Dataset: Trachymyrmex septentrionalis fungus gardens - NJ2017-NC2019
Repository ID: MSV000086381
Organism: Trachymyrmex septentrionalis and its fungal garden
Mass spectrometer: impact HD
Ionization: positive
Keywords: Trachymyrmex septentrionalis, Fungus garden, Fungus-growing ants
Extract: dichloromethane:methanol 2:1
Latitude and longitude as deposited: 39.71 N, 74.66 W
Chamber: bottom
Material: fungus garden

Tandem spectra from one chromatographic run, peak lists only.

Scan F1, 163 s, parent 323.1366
105.0425 , 12; 119.0592 , 15; 133.0759 , 10; 143.0612 , 12; 145.0766 , 10; 157.0775 , 15; 161.0749 , 10; 173.0755 , 10; 321.1238 , 21; 323.1353 , 100

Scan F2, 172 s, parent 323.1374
105.0409 , 16; 107.0581 , 16; 143.0614 , 19; 157.0787 , 24; 159.0948 , 24; 171.0963 , 17; 173.0763 , 16; 173.1122 , 17; 321.1213 , 25; 323.1357 , 100

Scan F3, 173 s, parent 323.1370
119.0588 , 20; 131.0609 , 20; 145.0771 , 19; 157.0782 , 27; 159.0952 , 34; 173.0757 , 22; 185.1121 , 27; 259.1544 , 23; 321.1204 , 27; 323.1361 , 100

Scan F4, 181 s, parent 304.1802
184.0934 , 7; 185.1002 , 5; 212.1271 , 6; 240.1600 , 3; 271.1431 , 2; 286.1682 , 100; 287.1714 , 17; 288.1766 , 2; 304.1805 , 20

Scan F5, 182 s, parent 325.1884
105.0412 , 16; 107.0584 , 12; 109.0383 , 12; 121.0752 , 12; 135.0555 , 13; 145.0778 , 12; 157.0799 , 15; 173.0766 , 13; 323.1342 , 16; 325.1888 , 100

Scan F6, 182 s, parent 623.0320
331.9455 , 11; 393.9648 , 22; 413.9719 , 11; 415.9675 , 14; 455.9828 , 16; 475.9898 , 19; 477.9858 , 36; 540.0042 , 86; 558.0150 , 27; 623.0318 , 100

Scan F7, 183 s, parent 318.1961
145.0780 , 2; 159.0947 , 1; 198.1096 , 4; 199.1170 , 3; 216.1216 , 2; 272.1511 , 1; 287.1775 , 2; 300.1847 , 29; 301.1874 , 5; 318.1962 , 100

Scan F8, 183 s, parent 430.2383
99.0152 , 6; 102.0638 , 6; 115.0129 , 12; 123.0910 , 15; 159.0434 , 35; 160.0485 , 3; 216.1065 , 100; 217.1097 , 11; 242.1237 , 6; 430.2378 , 10

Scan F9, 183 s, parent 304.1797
109.0385 , 3; 119.0588 , 5; 143.0620 , 3; 145.0784 , 5; 184.0937 , 7; 185.1093 , 4; 271.1463 , 4; 286.1686 , 100; 287.1722 , 20; 304.1789 , 22

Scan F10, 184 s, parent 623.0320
331.9449 , 11; 393.9637 , 22; 413.9703 , 13; 415.9674 , 12; 455.9818 , 20; 475.9895 , 24; 477.9862 , 39; 540.0032 , 92; 558.0151 , 32; 623.0317 , 100

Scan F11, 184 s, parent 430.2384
81.0381 , 4; 99.0148 , 5; 102.0636 , 6; 115.0127 , 10; 123.0915 , 15; 159.0439 , 38; 216.1065 , 100; 217.1090 , 12; 242.1222 , 5; 430.2381 , 9

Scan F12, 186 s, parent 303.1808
81.0386 , 37; 85.0082 , 52; 95.0567 , 36; 107.0581 , 35; 119.0598 , 36; 121.0755 , 53; 133.0773 , 39; 139.0876 , 46; 182.1349 , 58; 210.1308 , 100

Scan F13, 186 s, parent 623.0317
393.9637 , 18; 413.9715 , 11; 415.9677 , 11; 455.9824 , 14; 475.9888 , 17; 477.9856 , 31; 540.0040 , 81; 541.0067 , 9; 558.0158 , 30; 623.0320 , 100

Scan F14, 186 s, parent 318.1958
105.0422 , 2; 145.0782 , 2; 159.0948 , 2; 197.0774 , 3; 198.1098 , 5; 199.1175 , 3; 211.0951 , 2; 300.1847 , 100; 301.1880 , 16; 318.1962 , 89

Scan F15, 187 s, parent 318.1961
198.1103 , 4; 199.1166 , 3; 300.1849 , 100; 301.1881 , 19; 302.1897 , 2; 318.1957 , 11

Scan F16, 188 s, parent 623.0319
331.9434 , 12; 393.9624 , 19; 413.9702 , 12; 415.9659 , 12; 455.9827 , 17; 475.9900 , 23; 477.9854 , 37; 540.0032 , 87; 558.0145 , 31; 623.0317 , 100

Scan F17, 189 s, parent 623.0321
331.9444 , 12; 393.9654 , 21; 413.9701 , 13; 415.9666 , 12; 455.9832 , 19; 475.9901 , 21; 477.9864 , 36; 540.0040 , 93; 558.0161 , 30; 623.0319 , 100

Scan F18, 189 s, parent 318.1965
105.0423 , 3; 147.0941 , 2; 157.0786 , 3; 198.1102 , 4; 199.1196 , 2; 300.1845 , 100; 301.1882 , 18; 302.1910 , 3; 318.1971 , 11

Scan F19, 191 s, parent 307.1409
105.0418 , 28; 131.0604 , 34; 145.0790 , 37; 147.0934 , 25; 159.0967 , 22; 161.0741 , 27; 165.0343 , 28; 171.0958 , 22; 305.1243 , 38; 307.1411 , 100

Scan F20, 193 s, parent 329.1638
105.0411 , 29; 145.0773 , 30; 147.0946 , 25; 159.0583 , 71; 250.2014 , 33; 252.1815 , 71; 268.2156 , 38; 270.1918 , 100; 292.2140 , 29; 310.2285 , 30

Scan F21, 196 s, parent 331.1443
173.0389 , 14; 187.0560 , 51; 207.0991 , 10; 224.1042 , 16; 225.0751 , 12; 225.1110 , 46; 249.1140 , 11; 267.1248 , 100; 268.1269 , 14; 313.1331 , 13

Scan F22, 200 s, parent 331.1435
131.0600 , 15; 145.0783 , 20; 159.0590 , 28; 183.0623 , 18; 187.0564 , 100; 225.1093 , 15; 267.1245 , 28; 314.1645 , 69; 315.1710 , 16; 331.1434 , 16

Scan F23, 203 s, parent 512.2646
269.1403 , 41; 305.2150 , 43; 339.2231 , 44; 341.2401 , 43; 351.2224 , 100; 352.2257 , 32; 367.2191 , 36; 369.2341 , 50; 387.2460 , 49; 509.2708 , 38

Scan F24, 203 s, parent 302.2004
107.0574 , 2; 131.0614 , 2; 143.0623 , 2; 147.0947 , 2; 155.0642 , 2; 198.1104 , 3; 200.1261 , 7; 201.1317 , 3; 300.1839 , 24; 302.2010 , 100

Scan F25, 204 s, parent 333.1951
119.0594 , 51; 133.0768 , 47; 145.0777 , 52; 171.0971 , 52; 213.0760 , 47; 225.1120 , 54; 239.0920 , 55; 249.1119 , 52; 253.0722 , 49; 333.1922 , 100

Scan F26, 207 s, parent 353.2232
105.0423 , 19; 119.0598 , 38; 121.0754 , 25; 133.0767 , 27; 145.0783 , 30; 147.0947 , 28; 159.0958 , 31; 173.1115 , 21; 175.1276 , 100; 221.1369 , 56

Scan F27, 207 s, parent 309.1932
105.0422 , 17; 119.0590 , 12; 145.0786 , 14; 147.0932 , 11; 159.0954 , 17; 171.0963 , 10; 187.0936 , 13; 245.1372 , 14; 292.2139 , 14; 309.1931 , 100

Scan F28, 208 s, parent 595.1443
119.0229 , 6; 147.0213 , 100; 148.0247 , 10; 165.0342 , 3; 287.0434 , 35; 288.0464 , 5; 291.0748 , 8

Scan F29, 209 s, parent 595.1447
119.0231 , 6; 147.0213 , 100; 148.0246 , 11; 165.0333 , 3; 287.0432 , 31; 288.0471 , 5; 291.0750 , 8; 309.0855 , 2

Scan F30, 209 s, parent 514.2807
125.9967 , 29; 208.0473 , 40; 211.1321 , 23; 253.1448 , 26; 297.1359 , 17; 335.2272 , 100; 336.2313 , 31; 353.2400 , 24; 511.2953 , 31; 512.3018 , 18

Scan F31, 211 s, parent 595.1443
119.0224 , 6; 147.0213 , 100; 148.0251 , 9; 165.0342 , 2; 287.0431 , 64; 288.0471 , 14; 291.0744 , 4; 593.3259 , 5

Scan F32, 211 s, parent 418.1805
143.0259 , 11; 203.0902 , 6; 232.0456 , 7; 251.1300 , 14; 297.1378 , 100; 298.1406 , 25; 325.1356 , 5; 354.1622 , 25; 372.1750 , 17; 373.1771 , 6

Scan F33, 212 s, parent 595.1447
119.0233 , 7; 145.0776 , 3; 147.0211 , 100; 148.0245 , 14; 231.0858 , 3; 249.0956 , 5; 287.0427 , 73; 288.0463 , 13; 592.3213 , 3; 593.3254 , 10

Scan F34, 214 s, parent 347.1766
159.0589 , 30; 161.0383 , 27; 187.0924 , 11; 201.0732 , 100; 202.0770 , 11; 213.0741 , 18; 219.0854 , 10; 227.0910 , 33; 283.1568 , 12; 329.1647 , 22

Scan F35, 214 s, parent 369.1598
107.0582 , 28; 119.0587 , 24; 121.0756 , 24; 145.0785 , 35; 147.0930 , 23; 159.0944 , 28; 173.1123 , 31; 269.1768 , 24; 285.1729 , 26; 369.1584 , 100

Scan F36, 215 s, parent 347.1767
145.0782 , 14; 159.0588 , 37; 161.0384 , 34; 171.0596 , 13; 201.0728 , 100; 202.0766 , 13; 213.0741 , 16; 227.0911 , 38; 283.1563 , 13; 329.1648 , 22

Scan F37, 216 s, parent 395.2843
107.0581 , 25; 109.0732 , 22; 119.0591 , 26; 133.0768 , 29; 135.0930 , 25; 145.0785 , 35; 147.0952 , 21; 159.0953 , 22; 393.2163 , 100; 395.2788 , 55

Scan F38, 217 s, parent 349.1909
145.0769 , 66; 147.0567 , 65; 159.0949 , 69; 171.0960 , 64; 173.1122 , 63; 245.1403 , 68; 269.1764 , 100; 287.1885 , 92; 315.1843 , 70; 333.1967 , 81

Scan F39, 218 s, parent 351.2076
107.0578 , 61; 133.0769 , 57; 145.0779 , 61; 147.0941 , 80; 159.0948 , 67; 173.1120 , 63; 269.1775 , 69; 287.1885 , 57; 333.1964 , 63; 351.2077 , 100

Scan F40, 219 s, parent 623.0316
331.9442 , 10; 393.9643 , 22; 413.9720 , 12; 415.9677 , 14; 455.9832 , 18; 475.9908 , 20; 477.9841 , 32; 540.0049 , 94; 558.0156 , 30; 623.0314 , 100

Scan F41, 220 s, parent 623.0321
393.9647 , 18; 413.9698 , 13; 415.9672 , 11; 455.9829 , 19; 475.9899 , 17; 477.9861 , 31; 540.0042 , 84; 541.0062 , 11; 558.0153 , 30; 623.0320 , 100

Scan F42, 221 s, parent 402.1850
145.0419 , 39; 147.0569 , 12; 151.0532 , 10; 199.0576 , 9; 253.1445 , 21; 281.1425 , 10; 299.1532 , 100; 300.1553 , 16; 327.1494 , 11; 367.2166 , 10

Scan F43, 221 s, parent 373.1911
95.0562 , 8; 105.0416 , 5; 131.0620 , 4; 133.0767 , 4; 135.0552 , 4; 151.0533 , 5; 165.0334 , 33; 185.1138 , 4; 371.1730 , 7; 373.1901 , 100

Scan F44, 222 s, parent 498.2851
125.9966 , 100; 159.0955 , 12; 161.1114 , 6; 319.2325 , 13; 337.2427 , 30; 338.2465 , 9; 355.2555 , 29; 356.2583 , 6; 462.2648 , 8; 480.2741 , 14

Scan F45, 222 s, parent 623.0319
393.9637 , 18; 413.9710 , 10; 415.9657 , 11; 455.9828 , 16; 475.9901 , 18; 477.9848 , 35; 540.0047 , 88; 541.0072 , 10; 558.0152 , 27; 623.0325 , 100

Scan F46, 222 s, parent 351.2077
121.0755 , 73; 133.0762 , 87; 145.0778 , 79; 147.0571 , 72; 147.0935 , 90; 159.0947 , 100; 161.1119 , 57; 173.1107 , 60; 269.1761 , 94; 287.1891 , 73

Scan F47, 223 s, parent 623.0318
393.9642 , 25; 413.9713 , 13; 415.9672 , 13; 455.9825 , 20; 475.9908 , 21; 477.9867 , 36; 540.0045 , 97; 541.0070 , 12; 558.0157 , 31; 623.0319 , 100

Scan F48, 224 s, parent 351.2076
133.0767 , 59; 145.0772 , 77; 147.0944 , 67; 159.0947 , 61; 171.0960 , 70; 173.1108 , 65; 185.1136 , 96; 201.1465 , 100; 269.1781 , 94; 287.1889 , 68

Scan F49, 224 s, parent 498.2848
125.9966 , 100; 147.0940 , 6; 159.0959 , 12; 173.1135 , 7; 331.0699 , 8; 335.2265 , 5; 337.2458 , 7; 353.2387 , 10; 355.2527 , 8; 496.2686 , 9

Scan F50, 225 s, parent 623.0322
393.9636 , 19; 413.9718 , 13; 415.9661 , 13; 455.9837 , 17; 475.9900 , 18; 477.9863 , 32; 540.0046 , 85; 541.0079 , 10; 558.0150 , 28; 623.0327 , 100

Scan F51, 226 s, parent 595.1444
119.0230 , 7; 147.0213 , 69; 148.0241 , 6; 165.0335 , 3; 184.0543 , 2; 287.0434 , 100; 288.0465 , 19; 289.0485 , 2; 592.3155 , 4; 593.3309 , 13

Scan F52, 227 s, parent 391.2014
119.0590 , 18; 145.0778 , 17; 147.0941 , 14; 159.0951 , 26; 171.0967 , 15; 227.1637 , 33; 269.1779 , 17; 353.2370 , 16; 389.1867 , 100; 391.2018 , 91

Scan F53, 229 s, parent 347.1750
147.0943 , 40; 159.0948 , 35; 171.0976 , 28; 197.1161 , 28; 255.1629 , 29; 259.1169 , 45; 281.1422 , 30; 283.1561 , 33; 345.1587 , 27; 347.1754 , 100

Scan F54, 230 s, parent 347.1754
105.0418 , 42; 131.0625 , 41; 145.0784 , 47; 159.0966 , 36; 171.0962 , 51; 255.1591 , 56; 257.1766 , 37; 283.1577 , 57; 285.1734 , 38; 347.1734 , 100

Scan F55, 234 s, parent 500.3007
125.9972 , 63; 147.0933 , 23; 175.1290 , 25; 201.1470 , 48; 208.0462 , 34; 215.1627 , 34; 321.2485 , 23; 339.2597 , 39; 464.2786 , 100; 465.2820 , 33

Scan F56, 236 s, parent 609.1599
96.9999 , 2; 119.0235 , 3; 147.0210 , 54; 148.0247 , 6; 165.0336 , 4; 301.0598 , 100; 302.0625 , 17; 303.0674 , 2

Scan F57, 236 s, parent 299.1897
131.0605 , 21; 145.0783 , 100; 181.0814 , 23; 195.0985 , 55; 209.1152 , 18; 236.1412 , 45; 237.1473 , 25; 251.1649 , 22; 282.1508 , 25; 297.1733 , 21

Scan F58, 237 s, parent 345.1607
155.0633 , 10; 157.0799 , 15; 177.0350 , 17; 217.0695 , 100; 218.0723 , 12; 229.0706 , 15; 243.0866 , 21; 253.1447 , 14; 299.1524 , 10; 345.1599 , 9

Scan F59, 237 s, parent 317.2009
155.0625 , 31; 157.0791 , 31; 169.0798 , 29; 171.0953 , 34; 175.0919 , 32; 183.0972 , 28; 195.0983 , 100; 209.1141 , 30; 251.1655 , 88; 269.1766 , 77

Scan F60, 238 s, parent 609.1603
119.0234 , 4; 147.0213 , 56; 148.0243 , 6; 177.0348 , 4; 185.0767 , 4; 277.1675 , 15; 301.0600 , 100; 302.0634 , 18; 313.1701 , 25; 331.1809 , 10
